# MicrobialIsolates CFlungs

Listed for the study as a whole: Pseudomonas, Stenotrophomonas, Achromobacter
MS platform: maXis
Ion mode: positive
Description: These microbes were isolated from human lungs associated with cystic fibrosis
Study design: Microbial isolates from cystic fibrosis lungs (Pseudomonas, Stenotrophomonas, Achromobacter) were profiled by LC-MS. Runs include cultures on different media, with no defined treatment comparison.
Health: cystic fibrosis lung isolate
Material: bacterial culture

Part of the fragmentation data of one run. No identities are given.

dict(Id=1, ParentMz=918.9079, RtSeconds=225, peaks=[(270.1447, 100), (271.1413, 65), (555.2534, 58), (908.4212, 56)])

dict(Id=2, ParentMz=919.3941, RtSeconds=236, peaks=[(226.1192, 36), (506.2223, 42), (677.9835, 35), (789.9857, 45), (919.3934, 100)])

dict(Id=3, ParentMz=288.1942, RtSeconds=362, peaks=[(158.0584, 4), (159.0664, 70), (160.0726, 15), (161.0786, 4), (168.0796, 5), (172.0742, 12), (173.0770, 5), (184.0745, 9), (185.0874, 7), (186.0861, 6), (198.0888, 11), (212.0992, 5), (214.1220, 4), (270.1839, 64), (271.1889, 15), (272.1883, 5), (286.1776, 3), (288.1940, 100)])

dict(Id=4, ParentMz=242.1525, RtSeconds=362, peaks=[(130.0652, 7), (159.0665, 100), (160.0695, 7), (168.0777, 5), (171.0633, 7), (172.0742, 24), (173.0836, 10), (184.0754, 41), (185.0823, 17), (186.0877, 5), (198.0907, 17), (199.0951, 10), (242.1532, 95)])

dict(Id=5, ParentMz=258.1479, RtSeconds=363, peaks=[(146.0582, 6), (155.0674, 5), (158.0626, 7), (159.0648, 8), (162.0514, 5), (168.0786, 4), (172.0770, 4), (173.0778, 9), (183.0667, 15), (184.0746, 25), (185.0754, 5), (186.0529, 12), (188.0683, 6), (196.0669, 5), (198.0911, 33), (199.0975, 6), (211.0893, 5), (212.1016, 5), (258.1485, 100)])

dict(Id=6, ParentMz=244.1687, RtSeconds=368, peaks=[(159.0674, 52), (160.0719, 10), (168.0788, 6), (172.0758, 39), (173.0852, 5), (184.0750, 58), (185.0805, 20), (186.0848, 3), (198.0960, 4), (199.0996, 4), (200.1088, 4), (242.1534, 71), (244.1692, 100)])

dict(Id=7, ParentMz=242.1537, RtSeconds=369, peaks=[(158.0607, 2), (159.0676, 25), (160.0721, 2), (168.0803, 8), (169.0828, 2), (172.0746, 9), (184.0757, 84), (185.0824, 34), (186.0886, 7), (198.0902, 5), (199.0975, 2), (242.1538, 100)])

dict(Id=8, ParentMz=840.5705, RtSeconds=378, peaks=[(355.2634, 8), (356.2676, 15), (357.2681, 7), (373.2731, 5), (374.2759, 7), (375.2786, 4), (426.3195, 3), (427.3266, 4), (428.3261, 4), (431.2785, 100), (432.2808, 23), (433.2824, 6), (449.2888, 4), (819.5981, 4), (820.5939, 4), (840.5701, 17)])

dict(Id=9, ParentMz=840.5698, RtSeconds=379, peaks=[(355.2647, 9), (356.2663, 11), (357.2707, 8), (358.2680, 2), (373.2752, 4), (374.2759, 6), (375.2786, 6), (426.3113, 3), (427.3273, 6), (428.3266, 5), (431.2778, 100), (432.2810, 32), (433.2827, 8), (449.2870, 6), (450.2926, 2), (819.5925, 5), (820.5907, 4), (840.5668, 13)])

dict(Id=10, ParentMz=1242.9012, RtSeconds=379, peaks=[(355.2626, 44), (373.2735, 78), (374.2762, 22), (375.2829, 5), (391.2885, 14), (392.2922, 5), (409.2963, 5), (426.3201, 67), (427.3280, 24), (428.3318, 6), (431.2749, 7), (799.5695, 6), (817.5826, 33), (818.5960, 15), (819.5969, 9), (834.6055, 100), (835.6140, 52), (836.6159, 18), (839.5646, 5), (840.5831, 5)])

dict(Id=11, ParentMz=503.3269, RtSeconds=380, peaks=[(159.0685, 2), (162.0549, 4), (244.1691, 100), (245.1724, 14), (246.1724, 2), (260.1636, 81), (261.1662, 12)])

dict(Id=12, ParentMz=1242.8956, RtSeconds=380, peaks=[(355.2634, 45), (356.2610, 20), (357.2748, 6), (373.2722, 66), (374.2773, 18), (391.2829, 11), (392.2797, 12), (426.3199, 100), (427.3217, 23), (428.3228, 6), (431.2751, 14), (763.5339, 5), (799.5539, 6), (800.5763, 9), (817.5813, 28), (818.5833, 19), (819.5863, 9), (834.6137, 92), (835.6071, 31), (836.6052, 16), (839.5508, 6)])

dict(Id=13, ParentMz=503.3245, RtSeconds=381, peaks=[(159.0670, 3), (242.1526, 2), (244.1688, 100), (245.1714, 19), (246.1705, 2), (260.1630, 69), (261.1661, 12)])

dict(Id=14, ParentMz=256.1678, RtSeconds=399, peaks=[(131.0485, 3), (145.0524, 5), (158.0573, 10), (159.0674, 65), (160.0748, 8), (168.0830, 4), (172.0760, 36), (173.0827, 29), (174.0902, 4), (175.0615, 11), (184.0748, 48), (185.0811, 27), (186.0897, 12), (188.0719, 3), (198.0921, 7), (200.1030, 4), (256.1679, 100)])

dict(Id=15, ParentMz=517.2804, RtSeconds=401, peaks=[(175.0638, 3), (256.1671, 3), (258.1842, 83), (259.1876, 16), (260.1637, 100), (261.1642, 21), (262.1662, 2)])

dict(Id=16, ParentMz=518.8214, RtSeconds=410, peaks=[(258.1848, 24), (259.1879, 5), (260.1632, 100), (261.1684, 21), (262.1668, 3)])

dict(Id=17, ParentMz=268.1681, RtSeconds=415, peaks=[(105.0341, 1), (130.0641, 2), (145.0517, 2), (156.0782, 1), (158.0587, 5), (159.0671, 45), (160.0365, 1), (160.0706, 4), (161.0792, 1), (168.0793, 1), (172.0747, 12), (173.0792, 3), (177.0391, 2), (183.0665, 20), (184.0739, 16), (185.0798, 5), (186.0893, 3), (196.0746, 12), (197.0812, 4), (198.0894, 8), (199.0991, 3), (200.1078, 1), (210.0904, 47), (211.0955, 12), (212.1009, 5), (224.1058, 4), (225.1133, 1), (268.1685, 100)])

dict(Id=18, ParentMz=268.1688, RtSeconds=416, peaks=[(105.0311, 1), (130.0636, 2), (154.0613, 2), (156.0821, 2), (158.0589, 5), (159.0669, 34), (160.0365, 3), (160.0717, 4), (167.0699, 2), (168.0798, 4), (172.0739, 15), (173.0827, 4), (177.0405, 1), (183.0663, 17), (184.0742, 32), (185.0804, 15), (186.0895, 6), (196.0744, 11), (197.0803, 6), (198.0888, 9), (199.0962, 3), (210.0899, 34), (211.0960, 12), (212.1046, 5), (213.1089, 2), (224.1043, 4), (225.1112, 2), (268.1688, 100)])

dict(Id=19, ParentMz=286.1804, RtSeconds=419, peaks=[(130.0641, 2), (144.0470, 1), (146.0582, 2), (156.0788, 1), (158.0593, 4), (159.0674, 7), (160.0735, 2), (161.0753, 1), (162.0543, 3), (171.0674, 1), (172.0739, 4), (173.0820, 1), (174.0542, 1), (175.0613, 2), (176.0679, 1), (183.0667, 4), (184.0755, 14), (185.0805, 6), (186.0541, 4), (186.0871, 1), (188.0697, 1), (198.0911, 16), (199.0960, 4), (212.1066, 4), (226.1209, 1), (240.1367, 2), (241.1420, 1), (286.1808, 100)])

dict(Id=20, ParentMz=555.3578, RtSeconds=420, peaks=[(172.0709, 5), (198.0894, 7), (268.1673, 9), (270.1844, 100), (271.1856, 15), (272.1880, 5), (286.1797, 75), (287.1813, 20), (288.1842, 6)])

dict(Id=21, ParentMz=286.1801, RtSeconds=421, peaks=[(130.0629, 1), (144.0432, 3), (146.0574, 4), (158.0596, 6), (159.0680, 9), (160.0748, 2), (162.0558, 1), (171.0623, 1), (172.0757, 5), (173.0805, 2), (174.0550, 1), (175.0613, 4), (176.0705, 1), (183.0677, 4), (184.0757, 17), (185.0805, 4), (186.0536, 4), (186.0926, 2), (188.0701, 3), (197.0800, 1), (198.0911, 14), (199.0960, 5), (212.1049, 4), (213.1067, 1), (226.1218, 2), (240.1375, 2), (254.1545, 2), (286.1800, 100)])

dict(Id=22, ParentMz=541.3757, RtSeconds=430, peaks=[(270.1857, 72), (271.1884, 21), (272.2021, 100), (272.7476, 2), (273.2043, 27)])

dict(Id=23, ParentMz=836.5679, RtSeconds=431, peaks=[(292.1666, 9), (293.1715, 6), (294.1807, 100), (295.1814, 37), (310.1788, 7), (312.1914, 5), (563.3530, 5), (565.3749, 38), (566.3856, 22)])

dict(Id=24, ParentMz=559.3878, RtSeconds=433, peaks=[(270.1837, 15), (271.1858, 4), (272.2006, 100), (273.2034, 19), (274.2042, 3), (288.1949, 88), (289.1984, 18), (290.2010, 2)])

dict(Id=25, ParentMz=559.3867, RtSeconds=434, peaks=[(270.1833, 12), (271.1870, 4), (272.1997, 100), (273.2020, 20), (274.2054, 3), (288.1949, 76), (289.1974, 17), (290.1982, 2)])

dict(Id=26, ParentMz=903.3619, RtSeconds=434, peaks=[(557.1711, 4), (614.1768, 4), (616.1742, 100), (617.1771, 35), (618.1803, 10), (634.1865, 6), (901.3732, 8), (903.3587, 37)])

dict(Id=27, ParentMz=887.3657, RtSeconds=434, peaks=[(557.1589, 8), (558.1480, 5), (614.1817, 6), (615.1852, 11), (616.1759, 100), (617.1785, 29), (618.1780, 10), (619.1887, 4), (634.1739, 4), (887.3669, 18)])

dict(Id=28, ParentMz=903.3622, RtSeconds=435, peaks=[(557.1643, 2), (614.1905, 5), (615.1899, 3), (616.1732, 100), (617.1776, 33), (618.1712, 6), (619.1905, 2), (901.3790, 4), (903.3574, 37)])

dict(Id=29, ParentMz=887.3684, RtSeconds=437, peaks=[(557.1593, 5), (558.1658, 3), (614.1837, 10), (615.1837, 5), (616.1752, 100), (617.1792, 40), (618.1780, 12), (634.1830, 4), (885.3561, 6), (887.3642, 20)])

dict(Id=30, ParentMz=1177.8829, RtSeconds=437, peaks=[(161.1290, 2), (189.1599, 2), (195.1381, 2), (321.2559, 2), (339.2664, 7), (340.2706, 3), (357.2779, 100), (358.2814, 23), (359.2839, 3), (375.2880, 11), (376.2847, 3), (785.5896, 52), (786.5927, 32), (787.5975, 8), (788.6024, 3)])

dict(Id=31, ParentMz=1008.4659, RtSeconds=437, peaks=[(614.1773, 7), (615.1879, 3), (616.1745, 100), (617.1805, 39), (618.1799, 12), (619.1776, 3), (634.1943, 3)])

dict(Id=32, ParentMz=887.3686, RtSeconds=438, peaks=[(557.1633, 6), (558.1649, 4), (614.1789, 9), (615.1830, 4), (616.1766, 100), (617.1793, 51), (618.1830, 7), (885.3630, 5), (887.3652, 16)])

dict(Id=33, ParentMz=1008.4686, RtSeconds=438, peaks=[(614.1769, 11), (615.1855, 5), (616.1731, 100), (617.1772, 64), (618.1801, 15)])

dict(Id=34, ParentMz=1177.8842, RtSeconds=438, peaks=[(339.2678, 7), (340.2623, 5), (357.2784, 100), (358.2822, 29), (359.2820, 3), (375.2852, 9), (376.2888, 3), (377.2847, 2), (393.2976, 2), (785.5916, 47), (786.5959, 37), (787.5903, 8), (788.6027, 4)])

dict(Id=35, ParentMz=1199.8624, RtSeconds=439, peaks=[(415.2812, 100), (416.2832, 29), (433.2882, 16), (434.2939, 9), (807.5742, 49), (808.5792, 34), (809.5740, 8), (810.5435, 4)])

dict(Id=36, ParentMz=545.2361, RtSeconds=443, peaks=[(260.1612, 3), (270.1791, 4), (271.1880, 4), (272.1996, 100), (273.2019, 22), (274.2039, 8), (288.1932, 15), (499.2340, 5), (517.2435, 10)])

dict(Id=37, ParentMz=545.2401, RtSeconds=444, peaks=[(260.1636, 4), (271.1887, 4), (272.1988, 100), (273.2031, 22), (274.2017, 5), (288.1952, 18), (289.1917, 4), (499.2289, 5), (517.2369, 5)])

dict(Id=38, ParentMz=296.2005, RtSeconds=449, peaks=[(159.0690, 14), (168.0779, 11), (172.0744, 6), (184.0753, 62), (185.0831, 34), (186.0859, 9), (210.0891, 5), (296.2013, 100)])

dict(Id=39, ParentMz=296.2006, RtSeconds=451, peaks=[(158.9627, 2), (159.0672, 22), (160.0718, 2), (168.0810, 12), (169.0806, 2), (172.0752, 21), (173.0808, 6), (184.0756, 85), (185.0825, 52), (186.0864, 13), (198.0899, 2), (199.0985, 3), (200.1045, 2), (296.2006, 100)])

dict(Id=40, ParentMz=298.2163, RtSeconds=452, peaks=[(130.0647, 1), (146.0584, 1), (158.0591, 2), (159.0674, 28), (160.0723, 5), (161.0732, 1), (168.0784, 1), (172.0755, 23), (173.0808, 6), (174.0862, 1), (183.0661, 1), (184.0750, 9), (185.0824, 8), (186.0895, 4), (196.0751, 1), (198.0902, 2), (199.0957, 1), (200.1066, 2), (210.0908, 1), (211.0949, 1), (212.1046, 1), (214.1206, 1), (282.2769, 2), (283.2812, 1), (296.1997, 13), (298.2166, 100)])

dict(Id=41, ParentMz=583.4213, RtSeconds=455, peaks=[(284.1984, 25), (285.2029, 4), (286.2150, 67), (287.2162, 24), (298.2149, 100), (299.2189, 32), (300.2216, 5)])

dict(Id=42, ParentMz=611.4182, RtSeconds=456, peaks=[(159.0679, 3), (172.0752, 5), (296.1976, 9), (298.2156, 100), (299.2188, 24), (300.2189, 3), (314.2105, 95), (315.2135, 25), (316.2124, 4)])

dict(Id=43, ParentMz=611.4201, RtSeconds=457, peaks=[(159.0663, 3), (172.0761, 4), (296.1963, 5), (298.2154, 100), (299.2182, 23), (300.2215, 3), (314.2104, 78), (315.2142, 24), (316.2160, 3)])

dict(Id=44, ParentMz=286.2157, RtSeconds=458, peaks=[(146.0551, 2), (147.0629, 2), (158.0611, 3), (159.0671, 19), (160.0726, 4), (168.0809, 6), (170.0581, 2), (172.0746, 17), (173.0820, 9), (174.0535, 3), (175.0638, 5), (184.0733, 11), (185.0798, 14), (186.0506, 2), (186.0887, 7), (198.0918, 4), (199.0924, 3), (220.9401, 2), (284.1991, 34), (286.2162, 100)])

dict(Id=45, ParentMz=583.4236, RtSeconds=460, peaks=[(172.0753, 5), (284.2003, 22), (285.2052, 3), (286.2157, 92), (287.2203, 18), (288.2021, 3), (296.2007, 11), (297.2054, 4), (298.2160, 100), (299.2194, 17)])

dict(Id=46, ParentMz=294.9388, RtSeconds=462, peaks=[(130.0659, 3), (158.0580, 9), (158.9642, 3), (159.0677, 100), (160.0741, 11), (172.0756, 77), (173.0832, 12), (177.0406, 3), (183.0677, 15), (184.0740, 28), (185.0804, 10), (186.0897, 11), (196.0747, 10), (197.0807, 5), (198.0898, 12), (199.0959, 3), (200.1054, 4), (210.0905, 18), (211.0958, 6), (212.1107, 6), (213.1118, 2), (224.1061, 6), (225.1143, 4), (226.1179, 4)])

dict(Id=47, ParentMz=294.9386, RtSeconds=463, peaks=[(115.9620, 2), (130.0647, 5), (158.0595, 5), (159.0679, 92), (160.0739, 7), (172.0751, 100), (173.0833, 21), (183.0671, 4), (184.0750, 15), (185.0817, 6), (186.0915, 7), (196.0752, 5), (198.0913, 10), (199.0970, 6), (200.1086, 2), (210.0901, 16), (211.0976, 6), (212.1048, 3), (214.1236, 2), (224.1059, 7), (228.1391, 2)])

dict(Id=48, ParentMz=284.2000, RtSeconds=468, peaks=[(159.0663, 61), (160.0701, 22), (172.0755, 52), (175.0643, 32), (184.0724, 19), (185.0837, 25), (188.0668, 17), (284.2018, 100)])

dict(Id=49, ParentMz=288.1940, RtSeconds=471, peaks=[(146.0582, 2), (147.0633, 2), (148.0675, 1), (159.0688, 2), (160.0694, 1), (174.0498, 1), (175.0614, 17), (176.0666, 3), (177.0660, 1), (186.0540, 1), (188.0702, 3), (189.0749, 3), (202.0805, 2), (286.1773, 3), (286.2134, 10), (288.1934, 100)])

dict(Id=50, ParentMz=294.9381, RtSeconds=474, peaks=[(130.0644, 25), (158.0683, 16), (159.0679, 98), (160.0741, 29), (168.0820, 40), (172.0767, 100), (173.0838, 22), (183.0685, 35), (184.0737, 52), (186.0910, 39), (196.0728, 42), (197.0864, 33), (198.0867, 33), (210.0920, 56), (211.0963, 32), (224.1007, 17), (247.9746, 16)])

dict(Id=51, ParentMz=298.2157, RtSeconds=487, peaks=[(158.0583, 1), (159.0675, 17), (160.0703, 3), (167.0723, 1), (168.0798, 3), (169.0835, 1), (172.0740, 10), (173.0817, 3), (183.0650, 1), (184.0752, 17), (185.0825, 23), (186.0880, 7), (187.0954, 1), (198.0906, 3), (199.0968, 1), (200.1085, 1), (298.2162, 100)])
